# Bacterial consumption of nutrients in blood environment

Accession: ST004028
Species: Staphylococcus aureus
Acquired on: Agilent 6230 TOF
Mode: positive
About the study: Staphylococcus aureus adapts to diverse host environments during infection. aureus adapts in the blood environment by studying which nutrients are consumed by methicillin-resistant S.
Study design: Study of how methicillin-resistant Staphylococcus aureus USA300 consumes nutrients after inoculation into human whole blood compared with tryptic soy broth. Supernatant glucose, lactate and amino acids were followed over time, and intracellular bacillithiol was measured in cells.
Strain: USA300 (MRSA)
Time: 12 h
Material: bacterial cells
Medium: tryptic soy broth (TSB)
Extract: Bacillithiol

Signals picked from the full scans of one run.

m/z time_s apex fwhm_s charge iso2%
704.513 105 7.9e3 4 - -
391.284 105 7.6e3 9 - -
709.486 105 7.5e3 5 - -
614.490 105 7.2e3 173 - -
486.279 105 7.1e3 13 - -
512.421 105 6.0e3 16 - -
151.045 106 4.0e4 5 - -
377.243 106 3.4e4 5 - -
299.130 106 1.0e4 6 - -
544.231 106 1.0e4 6 - -
400.316 106 9.1e3 21 - -
191.158 106 8.2e3 5 - -
645.265 107 2.1e4 6 1 -
308.131 107 1.3e4 6 - -
235.150 107 1.1e4 85 - -
615.263 107 7.0e3 4 - -
439.387 107 5.9e3 9 - -
585.273 108 2.6e4 240 1 -
226.076 108 2.5e4 15 - -
320.142 108 2.0e4 9 - -
72.045 108 1.4e4 7 - -
560.215 108 1.2e4 4 - -
290.143 108 1.1e4 11 - -
425.173 108 1.1e4 7 - -
588.458 108 9.0e3 168 - -
339.128 108 8.9e3 6 - -
965.473 108 7.8e3 275 - -
78.055 108 7.7e3 14 - -
392.165 108 7.3e3 7 - -
496.302 108 5.9e3 11 - -
175.077 109 3.9e4 4 - -
257.121 109 3.0e4 7 - -
199.076 109 2.4e4 5 - -
792.606 109 1.4e4 140 1 -
393.215 109 1.3e4 49 - -
340.158 109 1.1e4 4 - -
492.308 109 1.1e4 7 - -
661.252 109 1.0e4 5 - -
321.136 109 1.0e4 6 - -
312.124 110 4.3e4 10 1 -
171.052 110 2.9e4 7 - -
401.126 110 1.2e4 12 - -
395.168 110 1.1e4 8 - -
380.344 110 1.1e4 224 - -
402.156 110 1.0e4 6 - -
386.157 110 8.0e3 7 - -
451.221 110 6.2e3 6 - -
453.157 111 2.4e4 6 - -
478.296 111 2.0e4 127 - -
309.125 111 1.8e4 9 - -
337.150 111 1.3e4 71 - -
423.105 111 1.1e4 11 - -
479.288 111 9.1e3 11 - -
397.221 111 7.6e3 11 - -
348.141 111 6.8e3 5 - -
798.337 111 6.7e3 6 - -
713.394 111 5.6e3 34 - -
370.122 112 1.7e4 6 - -
281.154 112 1.6e4 6 - -
228.139 112 1.2e4 7 - -
446.088 112 1.1e4 4 - -
215.071 112 9.8e3 7 - -
596.374 112 8.6e3 11 - -
469.200 112 7.6e3 72 - -
703.458 112 6.9e3 15 - -
328.063 112 6.8e3 5 - -
156.102 112 6.6e3 7 - -
177.092 112 6.3e3 5 - -
776.348 112 6.0e3 6 - -
472.345 112 5.6e3 7 - -
311.129 113 3.9e4 7 - -
160.099 113 3.9e4 7 - -
328.143 113 2.7e4 8 - -
251.075 113 1.0e4 5 - -
302.124 113 9.1e3 12 - -
473.132 113 8.9e3 4 - -
167.129 113 7.2e3 4 - -
295.216 113 6.4e3 6 - -
525.234 113 5.8e3 32 - -
717.471 114 3.7e4 39 1 -
143.083 114 3.6e4 7 - -
394.360 114 3.0e4 288 - -
155.013 114 1.9e4 10 - -
712.514 114 1.4e4 42 1 -
261.093 114 1.3e4 8 - -
214.054 114 1.2e4 7 - -
176.139 114 1.0e4 37 - -
399.201 114 9.3e3 7 - -
286.100 114 8.9e3 12 - -
520.347 114 8.6e3 6 - -
289.161 114 8.5e3 8 - -
302.175 114 7.9e3 5 - -
509.461 114 7.8e3 36 - -
436.231 114 6.3e3 25 - -
651.406 114 5.8e3 10 - -
319.246 114 5.7e3 14 - -
269.113 115 4.3e4 14 - -
252.104 115 2.4e4 6 - -
213.059 115 1.7e4 10 - -
266.159 115 1.6e4 29 - -
